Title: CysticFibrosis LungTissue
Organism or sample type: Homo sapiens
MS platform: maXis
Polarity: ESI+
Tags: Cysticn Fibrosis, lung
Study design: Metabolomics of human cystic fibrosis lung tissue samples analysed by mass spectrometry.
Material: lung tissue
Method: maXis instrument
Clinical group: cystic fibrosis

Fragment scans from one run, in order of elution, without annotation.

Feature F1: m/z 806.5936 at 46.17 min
# ++++ (over 50%)
184.0732
# ++ (5 to 20%)
146.9812; 271.2597; 718.7076; 740.7125; 782.5460; 804.5303

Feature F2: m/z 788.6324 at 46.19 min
# ++++ (over 50%)
184.0733
# +++ (20 to 50%)
185.0803
# ++ (5 to 20%)
124.9997; 146.9836; 478.3507; 622.2618; 784.5767; 785.6123; 786.5694
# + (up to 5%)
625.5354; 658.7426; 731.5084; 733.5309; 783.5977

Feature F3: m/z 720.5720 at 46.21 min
# ++++ (over 50%)
184.0739
# ++ (5 to 20%)
125.0051; 185.0779; 717.4106; 718.5809
# + (up to 5%)
186.0674; 577.6378; 588.7958; 685.4043

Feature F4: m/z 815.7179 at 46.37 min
# ++++ (over 50%)
184.0737
# +++ (20 to 50%)
813.6936
# ++ (5 to 20%)
125.0021; 160.9019; 185.0762; 811.6144; 812.6245; 815.7133

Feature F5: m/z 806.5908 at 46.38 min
# ++++ (over 50%)
184.0729
# ++ (5 to 20%)
146.9801; 185.0778; 515.1879; 718.6820; 804.5423; 804.9863

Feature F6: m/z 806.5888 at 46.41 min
# ++++ (over 50%)
184.0728
# ++ (5 to 20%)
104.1070; 146.9806; 166.0553; 185.0771; 782.6011; 803.0251; 804.5844
# + (up to 5%)
783.5490

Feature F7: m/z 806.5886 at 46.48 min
# ++++ (over 50%)
184.0736
# ++ (5 to 20%)
185.0750; 619.5017; 623.5133; 627.5352; 804.5396
# + (up to 5%)
606.5494; 751.5110

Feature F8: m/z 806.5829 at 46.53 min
# ++++ (over 50%)
184.0741
# ++ (5 to 20%)
74.0082; 146.9837; 185.0786; 649.5109
# + (up to 5%)
186.0878; 804.5482

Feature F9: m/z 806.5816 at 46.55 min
# ++++ (over 50%)
184.0728
# ++ (5 to 20%)
185.0825
# + (up to 5%)
125.0024; 146.9769; 166.0606; 601.5240; 623.5209; 745.4451; 804.5131; 804.5524

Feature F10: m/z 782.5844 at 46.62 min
# ++++ (over 50%)
184.0722; 782.5766
# ++ (5 to 20%)
135.1145; 146.9815; 185.0800; 186.0742; 234.1720; 576.5031; 577.5071; 577.5351; 578.4907; 599.5016; 600.5046; 723.4861; 780.5633

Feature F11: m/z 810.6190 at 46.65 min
# ++++ (over 50%)
184.0740
# ++ (5 to 20%)
185.0754; 808.5801
# + (up to 5%)
109.1053; 124.9971; 150.1265; 166.0614; 782.5826; 807.5776

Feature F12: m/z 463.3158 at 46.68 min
# ++++ (over 50%)
214.2553
# +++ (20 to 50%)
461.3406

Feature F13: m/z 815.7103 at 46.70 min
# ++++ (over 50%)
184.0728
# +++ (20 to 50%)
813.6907
# ++ (5 to 20%)
151.1324; 166.0654; 185.0753; 387.2972; 797.6365; 810.5898; 811.5845; 812.5511; 812.6240

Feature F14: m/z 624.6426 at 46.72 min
# ++++ (over 50%)
311.2940; 340.3530
# +++ (20 to 50%)
312.2995; 341.3582; 358.3644
# ++ (5 to 20%)
212.1538; 245.1025; 312.1216; 342.3631; 359.3668; 413.9722; 620.8976; 622.0104

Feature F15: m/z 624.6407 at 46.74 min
# ++++ (over 50%)
311.2944; 340.3558
# ++ (5 to 20%)
157.0215; 312.2979; 313.3099; 331.9663; 341.1323; 341.3578; 342.3510; 358.3659; 359.3644; 438.8793; 591.2065; 622.0047; 622.0364; 622.9502; 623.0079
# + (up to 5%)
102.0867

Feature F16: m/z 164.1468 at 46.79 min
# ++++ (over 50%)
134.0963; 135.1055; 149.1189
# +++ (20 to 50%)
148.1098
# ++ (5 to 20%)
106.9080; 118.0696; 120.0799; 121.0876; 132.0676; 136.1106; 138.0886; 150.1261; 162.1032
# + (up to 5%)
162.1330

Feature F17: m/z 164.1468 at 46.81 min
# ++++ (over 50%)
135.1030; 149.1193; 164.1431
# +++ (20 to 50%)
134.0964; 148.1133
# ++ (5 to 20%)
65.9407; 106.9096; 108.0757; 120.0830; 121.0843; 122.1030; 150.1214
# + (up to 5%)
62.8853; 103.0582; 147.1005

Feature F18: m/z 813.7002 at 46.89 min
# ++++ (over 50%)
184.0731
# ++ (5 to 20%)
185.0751; 810.6102; 811.6019
# + (up to 5%)
104.1107; 150.1339

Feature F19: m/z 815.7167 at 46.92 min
# ++++ (over 50%)
184.0738
# +++ (20 to 50%)
813.6938
# ++ (5 to 20%)
146.9795; 185.0757; 186.0794; 578.4956; 625.2209; 714.6724; 761.2577; 810.5797; 811.5903; 812.5880

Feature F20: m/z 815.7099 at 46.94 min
# ++++ (over 50%)
184.0726
# +++ (20 to 50%)
813.6839
# ++ (5 to 20%)
185.0785; 186.0825; 577.5308; 783.5414; 810.9847; 811.5980

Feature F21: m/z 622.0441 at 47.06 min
# ++++ (over 50%)
311.2975; 340.3566
# ++ (5 to 20%)
312.2955; 334.6516; 341.3582; 342.3673; 358.3717; 487.3058; 573.7191

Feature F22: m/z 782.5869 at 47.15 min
# ++++ (over 50%)
184.0715
# +++ (20 to 50%)
146.9804; 780.5359
# ++ (5 to 20%)
104.1093; 124.9996; 185.0753; 265.2487; 441.2205; 467.2381; 510.2798; 575.4869; 577.5253; 597.4784; 599.5175; 600.5162; 721.4867
# + (up to 5%)
578.5081; 724.4809

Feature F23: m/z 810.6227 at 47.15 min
# ++++ (over 50%)
184.0738
# ++ (5 to 20%)
150.1231; 151.1370; 185.0784; 807.5715; 808.5759
# + (up to 5%)
146.9860; 259.1805; 627.5298; 806.5597; 806.6796

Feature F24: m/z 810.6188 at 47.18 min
# ++++ (over 50%)
184.0733
# ++ (5 to 20%)
185.0730; 806.5750; 808.5792
# + (up to 5%)
117.0140; 142.8880; 150.1271; 166.0702; 186.0791; 605.5366; 807.5712

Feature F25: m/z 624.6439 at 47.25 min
# ++++ (over 50%)
311.2934; 340.3577
# +++ (20 to 50%)
312.2991; 341.3596
# ++ (5 to 20%)
149.1341; 227.2033; 358.3688; 582.6825; 622.0106; 623.0381
# + (up to 5%)
313.2960; 358.4181; 359.3801; 513.3132; 622.4072

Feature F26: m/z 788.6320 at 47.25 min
# ++++ (over 50%)
184.0739
# ++ (5 to 20%)
146.9860; 185.0722; 592.7845; 729.6713; 784.5632; 785.5668; 785.6064; 786.6003
# + (up to 5%)
728.7217

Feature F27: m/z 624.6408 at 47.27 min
# ++++ (over 50%)
311.2921; 340.3563
# +++ (20 to 50%)
312.2965; 341.3578
# ++ (5 to 20%)
284.2749; 358.3739; 559.8179; 582.6624; 622.0101; 622.0276; 622.6726
# + (up to 5%)
342.3602; 342.4128; 359.3746; 478.0267; 622.4375

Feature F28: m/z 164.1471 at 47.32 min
# ++++ (over 50%)
134.0969; 135.1020; 149.1200
# +++ (20 to 50%)
150.1205
# ++ (5 to 20%)
91.0207; 120.0793; 121.0877; 133.0839; 136.1085; 148.1140; 162.1266

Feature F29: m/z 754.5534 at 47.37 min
# ++++ (over 50%)
184.0745
# ++ (5 to 20%)
124.9996; 146.9819; 754.5424
# + (up to 5%)
339.2884; 571.4744; 695.4578; 752.4520; 752.9469

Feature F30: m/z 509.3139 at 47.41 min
# ++++ (over 50%)
255.2369; 256.2284; 340.1809; 507.3056
# +++ (20 to 50%)
449.2416; 498.8176; 506.3185
